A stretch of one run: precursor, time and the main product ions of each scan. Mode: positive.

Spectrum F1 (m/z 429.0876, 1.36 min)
237.034 = 1000; 161.018 = 502; 217.047 = 104; 191.029 = 101; 147.039 = 95; 237.000 = 88; 229.101 = 83; 175.034 = 77; 118.972 = 65; 120.987 = 56; 132.987 = 47; 249.074 = 38; 267.085 = 32

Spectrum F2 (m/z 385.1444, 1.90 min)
385.146 = 1000; 203.052 = 427; 253.076 = 42; 252.074 = 33; 309.172 = 19; 309.202 = 17; 338.902 = 15; 94.964 = 14

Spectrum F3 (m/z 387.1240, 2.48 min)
193.049 = 1000; 207.065 = 382; 165.055 = 349; 147.044 = 131; 189.054 = 131; 175.039 = 104; 137.060 = 78; 211.060 = 68; 225.075 = 63; 119.049 = 52; 203.052 = 48; 109.065 = 48; 179.070 = 45; 91.055 = 33; 85.029 = 31

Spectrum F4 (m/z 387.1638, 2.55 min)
387.162 = 1000; 203.052 = 222; 259.078 = 101; 193.049 = 76; 207.065 = 62; 317.120 = 34; 165.054 = 26; 369.153 = 22; 207.097 = 22; 175.039 = 15; 139.039 = 12; 225.076 = 11; 225.110 = 10; 179.070 = 9; 315.107 = 8; 211.060 = 8; 189.055 = 8; 85.029 = 8; 137.059 = 7; 147.044 = 7

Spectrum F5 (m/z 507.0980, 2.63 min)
247.057 = 1000; 281.033 = 612; 461.096 = 452; 163.039 = 420; 265.067 = 356; 263.023 = 335; 267.017 = 324; 249.007 = 316; 219.017 = 297; 283.012 = 285; 164.042 = 263; 393.049 = 190; 305.033 = 187; 425.077 = 172; 215.031 = 154; 323.044 = 139; 85.029 = 137; 241.002 = 131; 443.087 = 127; 253.001 = 121; 237.028 = 119; 359.032 = 85; 299.045 = 84; 140.068 = 81; 182.997 = 80; 222.991 = 79; 285.027 = 78; 353.018 = 70

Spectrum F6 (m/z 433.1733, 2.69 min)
433.168 = 1000; 191.031 = 510; 265.068 = 254; 158.996 = 174; 387.132 = 122; 98.976 = 96; 369.122 = 95; 199.028 = 80; 219.017 = 57; 267.089 = 53; 365.106 = 44; 249.079 = 40; 177.007 = 33; 363.090 = 33; 116.986 = 27; 225.080 = 25; 237.028 = 18; 217.038 = 17; 157.017 = 16; 243.091 = 16

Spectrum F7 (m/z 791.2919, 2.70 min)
387.162 = 1000; 427.120 = 321; 203.054 = 146; 207.100 = 90; 369.153 = 59; 309.159 = 51; 213.094 = 37; 752.687 = 37; 126.961 = 32

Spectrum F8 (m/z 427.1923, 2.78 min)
427.193 = 1000; 215.031 = 122; 247.057 = 43; 233.041 = 38; 203.052 = 36; 265.068 = 24; 185.042 = 23; 409.185 = 16; 247.132 = 16; 249.078 = 15; 397.184 = 13; 301.088 = 12; 265.142 = 10; 383.168 = 9; 217.047 = 8; 217.123 = 7; 229.123 = 7; 136.984 = 7; 98.975 = 7; 324.769 = 6; 192.195 = 5; 79.060 = 5

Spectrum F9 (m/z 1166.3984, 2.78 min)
209.081 = 1000; 191.070 = 241; 177.054 = 235; 165.054 = 101; 195.065 = 88; 207.066 = 68; 225.075 = 67; 1054.621 = 54; 193.051 = 53; 534.211 = 52; 1158.739 = 51; 472.943 = 51; 1054.858 = 50; 592.691 = 47; 177.041 = 42; 87.073 = 41; 197.046 = 38

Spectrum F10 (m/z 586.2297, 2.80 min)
209.081 = 1000; 177.054 = 279; 195.065 = 167; 191.069 = 96; 149.060 = 76

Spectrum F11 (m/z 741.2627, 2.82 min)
191.070 = 1000; 209.081 = 313; 177.055 = 231; 195.065 = 192; 159.044 = 188; 149.060 = 80

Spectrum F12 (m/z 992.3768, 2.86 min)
209.081 = 1000; 177.055 = 187; 191.070 = 161; 195.065 = 115; 149.060 = 61

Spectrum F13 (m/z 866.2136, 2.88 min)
209.081 = 1000; 410.030 = 740; 307.997 = 711; 191.070 = 348; 263.971 = 303; 520.087 = 231; 177.055 = 188; 322.013 = 171; 275.993 = 141; 340.023 = 127; 235.978 = 124; 304.003 = 115; 294.003 = 114; 195.065 = 111; 266.995 = 90; 312.030 = 90; 268.003 = 84; 321.005 = 73; 280.003 = 73; 334.012 = 73; 392.019 = 72; 298.014 = 66; 358.031 = 63; 442.055 = 59; 149.059 = 58; 480.741 = 51; 651.647 = 50; 247.976 = 50

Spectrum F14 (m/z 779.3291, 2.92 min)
373.183 = 1000; 429.136 = 162; 301.125 = 141

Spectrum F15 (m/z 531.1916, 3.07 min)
232.145 = 1000; 231.138 = 969; 213.127 = 938; 355.172 = 937; 201.127 = 208; 175.148 = 193; 369.151 = 149; 193.159 = 86; 177.164 = 78; 185.132 = 78; 81.070 = 59; 337.162 = 50; 119.086 = 49; 173.132 = 39; 198.104 = 35; 121.102 = 34; 203.052 = 31

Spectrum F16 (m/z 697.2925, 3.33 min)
521.257 = 1000; 697.287 = 152; 267.090 = 101; 309.101 = 94; 489.165 = 54; 429.139 = 39; 359.205 = 30

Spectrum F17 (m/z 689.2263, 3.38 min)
451.143 = 1000; 689.227 = 774; 387.181 = 210; 265.109 = 114; 327.160 = 85; 297.099 = 68; 391.123 = 52

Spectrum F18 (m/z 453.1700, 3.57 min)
453.169 = 1000; 291.119 = 310; 203.053 = 206; 409.183 = 138; 247.130 = 68; 291.155 = 66; 273.145 = 64; 185.042 = 35; 277.177 = 33; 229.120 = 21; 183.064 = 17; 210.083 = 15; 209.080 = 14; 143.031 = 14; 273.108 = 14; 95.086 = 13; 123.080 = 12; 203.103 = 12; 435.198 = 11; 291.190 = 10

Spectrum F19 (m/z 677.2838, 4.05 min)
371.167 = 1000; 677.278 = 794; 209.081 = 485; 191.070 = 241; 597.250 = 133; 327.098 = 73; 136.076 = 70; 273.160 = 69; 159.044 = 68; 164.071 = 62; 531.223 = 52; 355.092 = 49; 387.120 = 46; 353.156 = 43; 309.088 = 42; 203.053 = 35

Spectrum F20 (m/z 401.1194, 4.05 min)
383.111 = 1000; 330.110 = 333; 285.039 = 311; 315.086 = 256; 167.070 = 177; 287.055 = 158; 257.044 = 137; 333.035 = 113; 164.921 = 97; 401.121 = 92; 217.086 = 85; 107.050 = 63; 351.123 = 58; 343.116 = 50; 291.101 = 50; 159.081 = 41; 286.048 = 41; 323.128 = 40; 247.096 = 39; 368.124 = 37; 189.055 = 37; 269.079 = 36; 205.086 = 34; 279.101 = 31; 263.107 = 30

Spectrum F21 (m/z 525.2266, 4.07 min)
525.231 = 1000; 481.240 = 842; 163.072 = 312; 439.230 = 161; 277.177 = 128; 421.219 = 27; 119.083 = 26; 165.088 = 25

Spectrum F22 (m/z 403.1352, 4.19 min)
229.081 = 1000; 164.079 = 342; 163.075 = 294; 161.018 = 246; 341.134 = 236; 182.089 = 130; 243.097 = 120; 287.086 = 112; 181.086 = 99; 169.014 = 65; 301.107 = 47; 403.134 = 47; 135.080 = 45; 107.086 = 45; 241.084 = 42; 167.070 = 39; 136.083 = 34; 219.066 = 33; 175.034 = 33; 313.139 = 32; 141.018 = 31

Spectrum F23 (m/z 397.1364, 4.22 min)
191.070 = 1000; 159.044 = 408; 189.054 = 217; 223.094 = 151; 190.062 = 123; 365.102 = 90; 215.052 = 88; 307.151 = 51; 131.049 = 49; 175.039 = 45; 119.086 = 33

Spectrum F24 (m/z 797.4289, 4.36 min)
797.428 = 1000; 469.204 = 125; 569.291 = 121; 81.034 = 64; 85.029 = 63; 271.059 = 63; 474.168 = 51; 137.059 = 48; 112.095 = 41; 127.039 = 40; 98.027 = 38; 97.029 = 38; 111.107 = 37

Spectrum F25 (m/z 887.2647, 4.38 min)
229.047 = 1000; 437.120 = 754; 455.131 = 655; 405.094 = 205; 197.021 = 171; 231.063 = 171; 373.067 = 147; 198.029 = 105; 617.011 = 77; 199.036 = 68; 377.099 = 68; 423.107 = 66; 595.028 = 37; 616.004 = 37

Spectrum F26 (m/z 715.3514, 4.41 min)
715.350 = 1000; 553.300 = 119; 163.075 = 105; 365.105 = 44; 185.043 = 33; 203.053 = 31; 164.079 = 26; 107.086 = 25; 282.832 = 25; 87.875 = 22; 95.086 = 20; 469.949 = 20; 147.105 = 20; 98.915 = 20; 159.817 = 19

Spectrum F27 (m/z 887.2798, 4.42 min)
229.047 = 1000; 437.120 = 825; 455.131 = 679; 405.094 = 227; 197.021 = 177; 231.063 = 155; 373.068 = 148; 199.037 = 74; 198.029 = 64; 377.100 = 53; 423.104 = 42

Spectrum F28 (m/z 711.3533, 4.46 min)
711.356 = 1000; 465.209 = 161; 487.212 = 123; 95.086 = 84; 352.256 = 82; 259.206 = 82; 119.086 = 79; 351.255 = 78; 107.086 = 76; 301.069 = 71; 147.117 = 66; 443.182 = 62; 93.071 = 62; 145.101 = 61; 283.861 = 60; 327.000 = 60; 260.210 = 59; 301.112 = 58; 241.196 = 56; 81.070 = 55; 639.295 = 55; 121.102 = 55; 231.087 = 54; 105.070 = 53; 145.049 = 52

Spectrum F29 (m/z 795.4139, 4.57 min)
795.415 = 1000; 469.205 = 156; 349.199 = 137; 85.029 = 77; 297.214 = 68; 414.156 = 65; 112.024 = 64; 567.283 = 63; 97.028 = 62; 132.099 = 60; 345.295 = 60; 98.042 = 59; 229.736 = 56; 84.032 = 55

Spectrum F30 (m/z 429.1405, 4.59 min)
429.137 = 1000; 191.070 = 290; 190.062 = 270; 217.047 = 157; 189.055 = 102; 159.044 = 94; 365.101 = 67; 175.039 = 55; 397.129 = 54; 249.073 = 51; 347.094 = 42; 319.097 = 38; 161.060 = 25; 207.066 = 24; 221.080 = 24; 337.106 = 22; 277.086 = 21; 203.053 = 20; 231.063 = 18; 267.083 = 17; 185.043 = 17; 305.082 = 14; 309.111 = 12; 379.119 = 12; 193.086 = 11; 333.077 = 10; 249.149 = 10; 315.065 = 10

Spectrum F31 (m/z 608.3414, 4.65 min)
608.340 = 1000; 398.215 = 256; 510.266 = 191; 300.143 = 82; 406.295 = 52; 361.237 = 32; 331.839 = 25; 169.078 = 24; 539.882 = 24; 567.005 = 23; 189.895 = 21

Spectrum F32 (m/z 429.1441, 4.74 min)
191.070 = 1000; 221.080 = 400; 190.062 = 388; 189.054 = 352; 159.044 = 332; 397.128 = 227; 365.101 = 222; 217.047 = 134; 161.060 = 92; 347.091 = 89; 193.086 = 86; 175.038 = 73; 379.115 = 69; 337.106 = 49; 319.097 = 40; 165.091 = 38; 249.074 = 37; 207.065 = 36; 305.081 = 35; 277.086 = 32; 131.049 = 31; 287.069 = 31

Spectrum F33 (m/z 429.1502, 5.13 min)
191.070 = 1000; 397.128 = 315; 159.044 = 306; 221.080 = 291; 190.062 = 279; 189.055 = 277; 365.102 = 184; 217.047 = 85; 193.086 = 68; 347.094 = 63; 175.039 = 62; 161.060 = 54; 165.091 = 38; 379.118 = 36; 207.065 = 36; 337.108 = 35; 119.086 = 32

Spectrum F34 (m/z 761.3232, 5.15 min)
321.049 = 1000; 261.028 = 789; 293.054 = 732; 170.996 = 574; 279.038 = 424; 158.997 = 338; 455.107 = 291; 275.043 = 289; 219.018 = 264; 98.976 = 242; 317.180 = 237; 715.318 = 231; 201.007 = 197; 131.002 = 195; 185.013 = 154; 291.039 = 138; 173.012 = 131; 437.096 = 115; 112.991 = 110; 199.028 = 107; 311.065 = 101; 189.008 = 93; 217.038 = 93; 177.008 = 83; 149.012 = 83; 539.252 = 81; 194.997 = 80; 213.008 = 79

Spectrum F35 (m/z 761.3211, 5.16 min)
321.049 = 1000; 293.054 = 688; 261.027 = 530; 170.996 = 445; 158.997 = 444; 279.039 = 318; 455.108 = 299; 317.178 = 287; 275.044 = 287; 715.318 = 218; 131.002 = 149; 219.018 = 148; 201.008 = 143; 437.095 = 143; 98.976 = 130; 311.067 = 125; 194.996 = 121; 199.028 = 120; 112.991 = 105; 149.012 = 102; 173.013 = 98; 189.007 = 98; 237.028 = 88; 339.059 = 87; 191.024 = 83; 291.039 = 77; 231.019 = 77; 185.013 = 68

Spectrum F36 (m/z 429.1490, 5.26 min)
191.070 = 1000; 189.054 = 309; 159.044 = 295; 397.127 = 292; 221.080 = 280; 190.062 = 254; 365.102 = 177; 217.047 = 92; 161.060 = 67; 347.091 = 58; 379.118 = 48; 175.039 = 45; 193.086 = 43; 119.085 = 32; 277.088 = 31; 207.065 = 30

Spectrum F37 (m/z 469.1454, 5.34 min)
229.047 = 1000; 245.078 = 334; 437.121 = 244; 197.021 = 208; 405.092 = 201; 231.062 = 168; 373.069 = 145; 198.029 = 144; 451.138 = 138; 469.146 = 101; 199.036 = 88; 217.083 = 83; 213.052 = 58; 391.115 = 57; 377.100 = 46; 214.180 = 40; 419.108 = 33; 395.145 = 33

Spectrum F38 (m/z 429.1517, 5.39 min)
191.070 = 1000; 159.044 = 313; 189.054 = 286; 397.128 = 241; 365.101 = 239; 190.062 = 234; 221.081 = 231; 217.047 = 131; 193.086 = 70; 337.106 = 57; 175.039 = 55; 347.091 = 50; 161.060 = 49; 131.049 = 38; 319.095 = 37; 207.065 = 31

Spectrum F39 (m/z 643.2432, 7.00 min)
583.219 = 1000; 643.246 = 716; 555.224 = 267; 441.193 = 160; 496.171 = 75; 468.178 = 72; 615.245 = 69; 469.186 = 54; 481.155 = 51; 467.170 = 46

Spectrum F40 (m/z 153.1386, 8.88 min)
153.139 = 1000; 89.002 = 113; 117.960 = 57; 112.018 = 46; 135.970 = 29; 101.011 = 25; 98.008 = 23; 140.975 = 14; 79.997 = 8; 100.014 = 8; 112.087 = 7; 88.005 = 6

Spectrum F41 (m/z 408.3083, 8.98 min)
250.178 = 1000; 81.019 = 757; 94.027 = 309; 266.172 = 236; 221.175 = 194; 164.105 = 141; 150.089 = 140; 206.152 = 135; 178.120 = 124; 136.073 = 120; 192.136 = 71; 248.162 = 70; 220.167 = 59; 122.058 = 56; 309.130 = 49; 236.162 = 46; 108.042 = 44; 391.361 = 42; 157.990 = 38; 316.156 = 33; 134.895 = 33; 92.064 = 32; 89.060 = 32; 84.073 = 30

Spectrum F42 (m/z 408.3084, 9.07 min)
250.177 = 1000; 81.019 = 912; 266.172 = 308; 94.027 = 289; 221.175 = 271; 150.089 = 176; 164.105 = 158; 192.136 = 129; 178.120 = 127; 206.152 = 117; 136.073 = 85; 309.133 = 83; 248.162 = 76; 236.162 = 68; 122.057 = 65; 95.035 = 57; 309.100 = 53; 404.037 = 51; 210.995 = 50; 133.087 = 50; 110.902 = 47

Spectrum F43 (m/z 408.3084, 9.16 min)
250.177 = 1000; 81.019 = 943; 94.027 = 352; 221.175 = 288; 266.171 = 264; 178.120 = 257; 150.089 = 209; 164.105 = 166; 192.136 = 165; 206.152 = 156; 136.073 = 149; 248.162 = 115; 236.162 = 109; 122.057 = 98; 108.042 = 80; 137.082 = 46; 132.908 = 45; 266.146 = 41

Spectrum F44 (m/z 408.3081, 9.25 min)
81.019 = 1000; 250.177 = 931; 221.174 = 309; 94.027 = 269; 150.089 = 230; 266.173 = 194; 206.151 = 187; 178.119 = 186; 164.105 = 172; 192.136 = 156; 136.074 = 112; 248.163 = 107; 122.058 = 106; 108.042 = 79; 236.162 = 63; 309.111 = 58; 137.082 = 46; 384.346 = 46; 330.735 = 44; 90.061 = 42; 93.987 = 42; 102.020 = 39

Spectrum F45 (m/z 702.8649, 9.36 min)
226.951 = 1000; 158.964 = 652; 90.977 = 466; 362.925 = 158; 226.973 = 62; 226.929 = 49; 100.896 = 32; 294.321 = 31; 435.775 = 30

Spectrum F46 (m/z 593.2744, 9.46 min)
593.274 = 1000; 533.254 = 537; 283.151 = 132; 184.889 = 100; 252.877 = 69; 460.224 = 58; 339.179 = 56; 433.241 = 51; 239.749 = 43; 320.864 = 38; 91.947 = 32; 303.667 = 31; 221.203 = 31; 207.761 = 30; 158.060 = 27

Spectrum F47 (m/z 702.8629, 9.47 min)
226.951 = 1000; 158.964 = 537; 90.977 = 448; 362.925 = 128; 294.937 = 33; 430.915 = 31

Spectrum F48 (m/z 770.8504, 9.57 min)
226.951 = 1000; 158.964 = 531; 90.977 = 470; 362.926 = 173; 430.913 = 78; 294.938 = 34

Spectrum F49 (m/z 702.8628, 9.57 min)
226.951 = 1000; 158.964 = 564; 90.977 = 473; 362.927 = 144; 430.912 = 34

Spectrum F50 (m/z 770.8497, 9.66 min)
226.951 = 1000; 158.964 = 585; 90.977 = 424; 362.927 = 166; 430.912 = 74

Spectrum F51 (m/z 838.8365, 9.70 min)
226.951 = 1000; 158.964 = 483; 90.977 = 368; 362.926 = 197; 430.913 = 128; 294.939 = 38

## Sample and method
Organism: Stachytarpheta cayennensis
Instrument: Q Exactive
This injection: latitude and longitude as deposited: 21.62 N, 158.02 W; extract: methanol-water (4:1); method: C18 reverse phase, positive mode, Q Exactive; material: plant
Study: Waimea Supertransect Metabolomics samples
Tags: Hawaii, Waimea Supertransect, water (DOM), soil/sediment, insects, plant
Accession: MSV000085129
